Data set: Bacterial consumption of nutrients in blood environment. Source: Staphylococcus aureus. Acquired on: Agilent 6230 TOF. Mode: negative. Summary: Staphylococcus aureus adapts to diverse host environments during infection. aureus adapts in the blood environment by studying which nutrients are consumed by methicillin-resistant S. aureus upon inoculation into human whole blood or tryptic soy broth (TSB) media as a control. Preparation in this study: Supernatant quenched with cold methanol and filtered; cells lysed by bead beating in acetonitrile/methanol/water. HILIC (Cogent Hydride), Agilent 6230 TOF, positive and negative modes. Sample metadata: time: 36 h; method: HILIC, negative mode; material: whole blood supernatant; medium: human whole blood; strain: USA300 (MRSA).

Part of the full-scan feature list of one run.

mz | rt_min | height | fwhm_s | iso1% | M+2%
375.032 | 2.23 | 7.8e3 | 7 | - | -
246.062 | 2.23 | 7.3e3 | 5 | - | -
559.878 | 2.25 | 1.4e4 | 17 | - | -
635.874 | 2.25 | 1.3e4 | 13 | - | -
317.039 | 2.25 | 9.9e3 | 4 | - | -
291.034 | 2.25 | 9.5e3 | 7 | - | -
354.010 | 2.25 | 9.4e3 | 9 | - | -
305.052 | 2.25 | 8.8e3 | 11 | - | -
373.064 | 2.25 | 8.2e3 | 23 | - | -
641.313 | 2.25 | 7.9e3 | 13 | - | -
777.816 | 2.25 | 7.5e3 | 7 | - | -
700.869 | 2.25 | 7.0e3 | 7 | - | -
267.054 | 2.25 | 6.9e3 | 9 | - | -
239.976 | 2.26 | 1.3e4 | 13 | - | -
294.022 | 2.26 | 1.2e4 | 6 | - | -
202.092 | 2.26 | 8.2e3 | 14 | - | -
351.055 | 2.26 | 7.9e3 | 6 | - | -
199.028 | 2.26 | 6.9e3 | 10 | - | -
426.124 | 2.28 | 1.2e4 | 10 | - | -
314.052 | 2.28 | 8.8e3 | 10 | - | -
626.300 | 2.28 | 8.7e3 | 14 | - | -
1092.050 | 2.28 | 6.5e3 | 62 | - | -
116.955 | 2.28 | 6.4e3 | 9 | - | -
486.146 | 2.28 | 6.3e3 | 14 | - | -
192.945 | 2.30 | 1.7e4 | 12 | - | -
640.320 | 2.30 | 1.5e4 | 15 | - | -
275.020 | 2.30 | 1.3e4 | 26 | - | -
455.116 | 2.30 | 1.1e4 | 10 | - | -
377.081 | 2.30 | 9.7e3 | 17 | - | -
655.313 | 2.30 | 9.6e3 | 10 | - | -
261.135 | 2.30 | 9.2e3 | 5 | - | -
235.996 | 2.30 | 7.6e3 | 5 | - | -
156.924 | 2.30 | 7.3e3 | 12 | - | -
679.836 | 2.30 | 7.2e3 | 8 | - | -
146.031 | 2.30 | 6.8e3 | 16 | - | -
304.063 | 2.30 | 6.8e3 | 7 | - | -
343.021 | 2.30 | 6.7e3 | 11 | - | -
320.078 | 2.30 | 6.4e3 | 14 | - | -
242.048 | 2.31 | 1.7e4 | 18 | - | -
192.943 | 2.31 | 1.6e4 | 7 | - | -
282.971 | 2.31 | 1.4e4 | 33 | - | -
238.068 | 2.31 | 1.3e4 | 7 | - | -
289.009 | 2.31 | 1.3e4 | 10 | - | -
195.936 | 2.31 | 1.0e4 | 11 | - | -
656.304 | 2.31 | 8.0e3 | 13 | - | -
498.301 | 2.31 | 7.1e3 | 10 | - | -
669.324 | 2.31 | 7.1e3 | 9 | - | -
125.928 | 2.31 | 6.6e3 | 27 | - | -
336.060 | 2.33 | 1.4e4 | 11 | - | -
602.261 | 2.33 | 8.2e3 | 13 | - | -
325.014 | 2.33 | 8.0e3 | 7 | - | -
670.308 | 2.33 | 7.5e3 | 9 | - | -
285.049 | 2.33 | 6.2e3 | 9 | - | -
453.195 | 2.35 | 2.3e4 | 6 | - | -
1065.926 | 2.35 | 2.0e4 | 28 | 36 | -
216.927 | 2.35 | 1.9e4 | 13 | - | -
441.103 | 2.35 | 1.7e4 | 15 | - | -
562.287 | 2.35 | 1.6e4 | 8 | - | -
272.920 | 2.35 | 1.3e4 | 14 | - | -
464.312 | 2.35 | 1.2e4 | 8 | - | -
250.059 | 2.35 | 1.1e4 | 6 | - | -
278.031 | 2.35 | 8.5e3 | 17 | - | -
467.163 | 2.35 | 8.1e3 | 9 | - | -
674.781 | 2.35 | 8.0e3 | 10 | - | -
616.275 | 2.35 | 6.8e3 | 15 | - | -
239.056 | 2.35 | 6.5e3 | 9 | - | -
225.059 | 2.36 | 2.4e4 | 8 | - | -
238.982 | 2.36 | 1.2e4 | 6 | - | -
452.110 | 2.36 | 1.2e4 | 15 | - | -
388.065 | 2.36 | 1.2e4 | 15 | - | -
571.129 | 2.36 | 1.0e4 | 11 | - | -
222.970 | 2.36 | 1.0e4 | 8 | - | -
549.239 | 2.36 | 9.6e3 | 39 | - | -
536.237 | 2.36 | 9.1e3 | 26 | - | -
84.976 | 2.36 | 9.0e3 | 96 | - | -
668.777 | 2.36 | 8.5e3 | 6 | - | -
772.757 | 2.36 | 8.2e3 | 14 | - | -
314.167 | 2.36 | 6.7e3 | 16 | - | -
563.280 | 2.36 | 6.5e3 | 9 | - | -
462.295 | 2.36 | 6.3e3 | 4 | - | -
442.090 | 2.38 | 2.0e4 | 14 | 37 | -
560.262 | 2.38 | 1.0e4 | 7 | - | -
499.161 | 2.38 | 9.7e3 | 19 | - | -
671.133 | 2.38 | 9.5e3 | 11 | - | -
649.155 | 2.38 | 8.4e3 | 9 | - | -
455.120 | 2.38 | 8.1e3 | 12 | - | -
146.923 | 2.38 | 7.4e3 | 21 | - | -
115.919 | 2.40 | 1.4e4 | 29 | - | -
769.110 | 2.40 | 1.3e4 | 12 | - | -
571.142 | 2.40 | 1.0e4 | 9 | - | -
142.927 | 2.40 | 9.3e3 | 29 | - | -
116.957 | 2.40 | 7.5e3 | 22 | - | -
889.067 | 2.40 | 6.6e3 | 6 | - | -
987.043 | 2.40 | 6.3e3 | 5 | - | -
541.287 | 2.41 | 1.8e4 | 11 | - | -
323.034 | 2.41 | 1.2e4 | 6 | - | -
232.933 | 2.41 | 9.7e3 | 23 | - | -
564.260 | 2.41 | 7.3e3 | 17 | - | -
632.808 | 2.41 | 7.0e3 | 5 | - | -
364.946 | 2.43 | 2.1e4 | 17 | - | -
553.208 | 2.43 | 7.1e3 | 10 | - | -
728.793 | 2.45 | 3.3e4 | 33 | - | -
534.256 | 2.45 | 1.8e4 | 9 | - | -
266.973 | 2.45 | 1.7e4 | 41 | - | -
622.254 | 2.45 | 1.1e4 | 15 | - | -
436.281 | 2.45 | 9.6e3 | 8 | - | -
522.222 | 2.45 | 9.1e3 | 6 | - | -
1057.907 | 2.45 | 9.1e3 | 43 | - | -
523.231 | 2.45 | 8.2e3 | 14 | - | -
1038.005 | 2.45 | 8.0e3 | 20 | - | -
537.247 | 2.45 | 7.9e3 | 10 | - | -
220.954 | 2.45 | 6.8e3 | 9 | - | -
721.320 | 2.46 | 2.3e4 | 23 | 48 | -
535.232 | 2.46 | 2.2e4 | 20 | - | -
366.963 | 2.46 | 2.2e4 | 25 | - | -
114.933 | 2.46 | 1.7e4 | 30 | - | -
289.003 | 2.46 | 1.7e4 | 9 | - | -
495.186 | 2.46 | 1.6e4 | 28 | - | -
396.003 | 2.46 | 1.6e4 | 30 | - | -
412.146 | 2.46 | 1.5e4 | 27 | - | -
238.986 | 2.46 | 1.4e4 | 6 | - | -
736.340 | 2.46 | 1.3e4 | 24 | - | -
497.192 | 2.46 | 1.2e4 | 42 | - | -
547.128 | 2.46 | 9.5e3 | 30 | - | -
391.873 | 2.46 | 7.2e3 | 59 | - | -
190.025 | 2.46 | 6.6e3 | 5 | - | -
751.355 | 2.46 | 6.6e3 | 22 | - | -
765.372 | 2.46 | 6.5e3 | 11 | - | -
283.132 | 2.46 | 6.5e3 | 15 | - | -
494.206 | 2.46 | 6.4e3 | 6 | - | -
454.209 | 2.46 | 6.3e3 | 7 | - | -
268.985 | 2.48 | 2.9e4 | 40 | - | -
308.019 | 2.48 | 2.9e4 | 15 | - | -
749.351 | 2.48 | 2.1e4 | 22 | - | -
210.041 | 2.48 | 2.0e4 | 19 | - | -
481.168 | 2.48 | 1.9e4 | 25 | - | -
475.110 | 2.48 | 1.8e4 | 25 | 35 | -
457.119 | 2.48 | 1.6e4 | 34 | 33 | -
646.791 | 2.48 | 1.6e4 | 41 | - | -
299.150 | 2.48 | 1.4e4 | 67 | - | -
254.062 | 2.48 | 1.2e4 | 7 | - | -
773.504 | 2.48 | 1.1e4 | 23 | - | -
166.990 | 2.48 | 9.0e3 | 26 | - | -
1057.915 | 2.48 | 8.4e3 | 11 | - | -
447.195 | 2.48 | 8.3e3 | 11 | - | -
379.090 | 2.48 | 8.0e3 | 21 | - | -
352.046 | 2.48 | 7.5e3 | 17 | - | -
330.948 | 2.48 | 7.2e3 | 14 | - | -
531.110 | 2.48 | 6.4e3 | 14 | - | -
598.256 | 2.50 | 3.1e4 | 11 | 37 | 29
480.307 | 2.50 | 2.9e4 | 12 | 28 | -
461.213 | 2.50 | 1.6e4 | 11 | - | -
149.010 | 2.50 | 1.5e4 | 35 | - | -
252.019 | 2.50 | 1.5e4 | 28 | - | -
486.153 | 2.50 | 1.1e4 | 36 | - | -
467.154 | 2.50 | 1.1e4 | 24 | - | -
533.211 | 2.50 | 1.1e4 | 27 | - | -
309.163 | 2.50 | 1.0e4 | 17 | - | -
325.014 | 2.50 | 9.6e3 | 9 | - | -
223.030 | 2.50 | 9.1e3 | 12 | - | -
992.172 | 2.50 | 8.8e3 | 9 | - | -
1014.154 | 2.50 | 8.7e3 | 10 | - | -
181.028 | 2.50 | 8.1e3 | 16 | - | -
550.104 | 2.50 | 7.1e3 | 9 | - | -
524.272 | 2.50 | 6.2e3 | 25 | - | -
201.032 | 2.51 | 3.3e4 | 10 | - | -
253.001 | 2.51 | 2.1e4 | 32 | - | -
475.225 | 2.51 | 2.1e4 | 9 | - | -
341.006 | 2.51 | 1.9e4 | 33 | - | -
264.949 | 2.51 | 1.8e4 | 31 | - | -
483.172 | 2.51 | 1.7e4 | 36 | - | -
635.056 | 2.51 | 1.7e4 | 81 | 41 | -
500.274 | 2.51 | 1.7e4 | 7 | - | -
774.239 | 2.51 | 1.6e4 | 11 | - | -
504.153 | 2.51 | 1.6e4 | 23 | - | -
1025.669 | 2.51 | 1.5e4 | 33 | - | -
213.009 | 2.51 | 1.4e4 | 35 | - | -
794.206 | 2.51 | 1.4e4 | 11 | - | -
894.197 | 2.51 | 1.4e4 | 11 | - | -
676.263 | 2.51 | 1.3e4 | 10 | - | -
254.057 | 2.51 | 1.2e4 | 16 | - | -
309.002 | 2.51 | 1.1e4 | 25 | - | -
668.803 | 2.51 | 1.1e4 | 7 | - | -
796.221 | 2.51 | 1.1e4 | 12 | - | -
432.856 | 2.51 | 1.0e4 | 22 | - | -
914.166 | 2.51 | 9.5e3 | 10 | - | -
474.123 | 2.51 | 9.3e3 | 20 | - | -
251.054 | 2.51 | 9.0e3 | 26 | - | -
242.050 | 2.51 | 8.4e3 | 6 | - | -
1112.130 | 2.51 | 8.2e3 | 8 | - | -
501.269 | 2.51 | 7.9e3 | 9 | - | -
698.250 | 2.51 | 7.6e3 | 7 | - | -
555.212 | 2.51 | 7.6e3 | 9 | - | -
632.802 | 2.51 | 7.5e3 | 19 | - | -
723.325 | 2.51 | 6.9e3 | 19 | - | -
537.237 | 2.51 | 6.8e3 | 5 | - | -
236.092 | 2.51 | 6.8e3 | 15 | - | -
254.914 | 2.53 | 3.1e4 | 57 | - | -
735.336 | 2.53 | 2.6e4 | 24 | - | -
326.031 | 2.53 | 2.6e4 | 98 | - | -
